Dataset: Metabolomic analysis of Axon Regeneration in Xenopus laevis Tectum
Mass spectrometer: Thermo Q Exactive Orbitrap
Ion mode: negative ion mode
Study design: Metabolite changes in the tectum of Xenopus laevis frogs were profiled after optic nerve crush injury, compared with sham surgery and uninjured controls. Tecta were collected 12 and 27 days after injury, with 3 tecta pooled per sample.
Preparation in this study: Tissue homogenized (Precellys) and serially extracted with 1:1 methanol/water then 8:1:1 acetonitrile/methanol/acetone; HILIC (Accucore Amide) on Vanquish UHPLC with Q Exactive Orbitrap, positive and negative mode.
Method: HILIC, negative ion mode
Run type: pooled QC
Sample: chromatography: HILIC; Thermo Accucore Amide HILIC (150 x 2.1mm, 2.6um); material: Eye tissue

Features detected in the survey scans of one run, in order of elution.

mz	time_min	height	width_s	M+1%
254.125	5.33	1.4e4	7	-
196.947	5.33	1.2e4	23	-
391.189	5.33	9.7e3	9	24
159.869	5.33	9.5e3	9	-
260.141	5.33	9.4e3	14	-
202.892	5.33	9.1e3	17	-
246.125	5.33	7.9e3	7	18
182.022	5.33	7.3e3	23	-
192.051	5.33	7.3e3	7	-
264.136	5.33	6.4e3	7	-
274.890	5.33	6.0e3	14	-
345.184	5.33	5.6e3	7	18
321.211	5.33	5.2e3	7	-
274.006	5.33	4.6e3	9	-
173.094	5.33	4.4e3	5	-
286.854	5.33	4.4e3	11	-
264.861	5.33	4.4e3	16	21
100.003	5.33	4.4e3	11	-
266.089	5.33	4.3e3	9	-
265.989	5.33	4.2e3	7	-
260.039	5.33	4.0e3	7	-
256.059	5.33	3.9e3	9	-
254.763	5.33	3.5e3	7	-
327.036	5.33	3.5e3	16	-
280.909	5.33	3.4e3	18	-
287.152	5.33	3.3e3	7	-
296.883	5.33	3.3e3	16	-
270.880	5.33	3.1e3	20	-
172.111	5.33	2.9e3	11	-
131.035	5.33	2.8e3	5	-
165.022	5.33	2.8e3	7	-
263.018	5.33	2.7e3	16	-
184.019	5.33	2.7e3	16	-
332.123	5.33	2.7e3	19	-
214.919	5.33	2.7e3	14	-
263.864	5.33	2.6e3	9	-
145.949	5.33	2.6e3	7	-
322.112	5.33	2.6e3	7	-
276.018	5.33	2.6e3	9	-
299.973	5.33	2.4e3	12	-
135.920	5.33	2.4e3	11	-
150.941	5.33	2.3e3	7	-
308.172	5.33	2.3e3	16	-
194.860	5.33	2.3e3	12	-
334.076	5.33	2.2e3	7	-
146.907	5.33	2.2e3	5	-
425.205	5.33	2.1e3	27	-
163.907	5.33	2.1e3	9	-
288.851	5.33	2.1e3	11	-
214.048	5.33	2.0e3	14	-
191.000	5.33	2.0e3	19	-
220.100	5.33	1.9e3	7	-
218.088	5.33	1.9e3	10	-
258.985	5.33	1.9e3	23	-
253.835	5.33	1.8e3	9	-
151.025	5.33	1.8e3	20	-
329.132	5.33	1.8e3	26	-
134.046	5.33	1.8e3	15	-
355.139	5.33	1.7e3	11	-
273.893	5.33	1.7e3	15	-
142.974	5.33	1.7e3	9	-
144.056	5.33	1.7e3	12	-
176.817	5.33	1.6e3	11	-
332.849	5.33	1.6e3	28	-
310.002	5.33	1.6e3	12	-
136.107	5.33	1.5e3	12	-
135.030	5.33	1.5e3	11	-
222.790	5.33	1.5e3	11	-
256.829	5.33	1.5e3	11	-
215.892	5.33	1.5e3	14	-
178.880	5.33	1.4e3	8	-
302.029	5.33	1.3e3	7	-
144.894	5.33	1.3e3	7	-
259.001	5.33	1.2e3	14	-
149.010	5.33	1.2e3	7	-
354.842	5.33	1.2e3	11	-
348.823	5.33	1.2e3	18	-
270.065	5.33	1.1e3	14	-
256.760	5.33	1.1e3	14	-
134.913	5.33	9.5e2	14	-
284.039	5.33	9.3e2	13	-
163.005	5.33	9.0e2	14	-
293.180	5.33	8.0e2	14	-
179.056	5.36	1.0e4	11	-
293.049	5.36	7.7e3	18	-
172.957	5.36	1.5e3	11	-
84.989	5.36	1.4e3	16	-
286.735	5.36	1.1e3	18	-
322.820	5.36	1.0e3	24	-
148.952	5.39	1.6e3	16	-
186.103	5.42	1.5e4	9	-
272.009	5.42	7.9e3	9	-
87.724	5.42	1.5e3	9	-
136.909	5.45	7.0e3	9	-
135.970	5.45	6.6e3	11	-
130.957	5.45	6.5e3	7	-
112.982	5.45	2.4e3	15	-
137.008	5.45	2.3e3	14	-
192.928	5.45	1.4e3	15	-
272.877	5.45	1.2e3	19	-
158.846	5.48	1.1e4	5	-
159.869	5.48	5.1e3	7	-
166.832	5.48	4.6e3	9	-
262.848	5.48	1.3e3	26	-
240.855	5.48	1.0e3	13	-
146.965	5.48	6.3e2	11	-
102.956	5.51	1.5e4	19	-
104.953	5.51	5.4e3	7	-
187.860	5.51	3.0e3	10	-
119.034	5.51	1.5e3	39	-
189.858	5.51	1.4e3	10	-
262.120	5.54	1.0e3	10	-
245.043	5.57	2.8e3	10	-
299.069	5.57	1.9e3	16	-
221.053	5.59	1.8e4	10	-
231.082	5.59	1.3e4	10	-
223.050	5.59	5.9e3	8	-
186.918	5.59	5.9e3	14	-
185.076	5.59	4.1e3	16	-
255.072	5.59	2.8e3	10	-
128.034	5.59	2.4e3	11	-
244.877	5.59	2.3e3	15	-
269.088	5.59	1.6e3	19	-
162.912	5.59	1.3e3	19	-
230.078	5.59	1.0e3	8	-
226.065	5.59	9.9e2	13	-
328.839	5.59	7.7e2	18	-
140.912	5.59	6.7e2	13	-
256.903	5.65	2.1e3	21	-
160.915	5.65	2.0e3	19	-
348.896	5.65	1.8e3	25	-
338.867	5.65	1.3e3	18	-
416.884	5.65	1.2e3	38	-
246.874	5.65	1.2e3	21	-
242.944	5.65	1.1e3	44	-
250.884	5.65	7.3e2	15	-
264.935	5.67	1.0e4	19	-
170.944	5.67	9.1e3	21	-
254.906	5.67	4.9e3	11	-
127.000	5.67	4.7e3	11	-
322.893	5.67	3.4e3	9	-
172.941	5.67	3.2e3	13	-
324.891	5.67	1.2e3	19	-
181.976	5.67	1.2e3	22	-
314.862	5.67	1.2e3	16	-
380.852	5.67	9.7e2	27	-
406.855	5.67	9.0e2	22	-
392.878	5.67	7.0e2	14	-
298.888	5.73	5.3e2	16	-
248.961	5.78	1.8e4	19	-
316.948	5.78	8.3e3	16	-
332.922	5.78	5.7e3	9	-
384.936	5.78	2.7e3	31	-
296.891	5.78	1.1e3	16	-
452.923	5.78	1.0e3	26	-
278.950	5.78	9.2e2	33	-
266.933	5.78	9.2e2	16	-
520.911	5.78	6.4e2	29	-
414.926	5.78	5.8e2	30	-
102.956	5.83	1.6e4	6	-
105.018	5.83	8.1e3	5	-
104.953	5.83	6.7e3	8	-
92.927	5.83	2.9e3	8	-
468.897	5.83	1.1e3	51	-
458.868	5.83	8.5e2	19	-
306.919	5.85	2.6e3	17	-
400.910	5.85	1.9e3	20	-
390.881	5.85	1.2e3	43	-
182.977	5.85	7.2e2	14	-
991.854	5.85	5.4e2	22	-
82.971	5.94	4.5e3	6	-
789.520	5.96	4.8e2	9	-
132.867	5.99	3.4e3	5	-
105.018	5.99	2.7e3	8	-
128.959	6.01	1.9e4	6	-
264.935	6.01	6.6e3	9	-
332.922	6.01	4.0e3	17	-
254.906	6.01	3.4e3	6	-
231.082	6.01	2.5e3	9	-
398.951	6.01	8.9e2	11	-
299.069	6.01	8.5e2	20	-
80.974	6.04	1.7e4	5	-
104.953	6.04	3.8e3	15	-
244.985	6.06	7.4e2	25	-
789.474	6.06	5.3e2	17	-
162.982	6.09	5.9e2	17	-
182.988	6.09	3.3e2	12	-
134.864	6.11	3.0e3	12	-
162.838	6.14	4.8e3	9	-
384.936	6.17	3.5e3	17	-
214.135	6.17	9.6e2	19	-
136.909	6.17	8.4e2	20	-
68.994	6.17	8.0e2	40	-
293.049	6.17	6.3e2	18	-
342.878	6.17	4.4e2	9	-
160.841	6.19	1.5e4	11	-
190.928	6.19	8.2e3	9	-
306.919	6.19	3.2e3	29	-
87.725	6.19	7.0e2	54	-
127.000	6.22	4.8e3	19	-
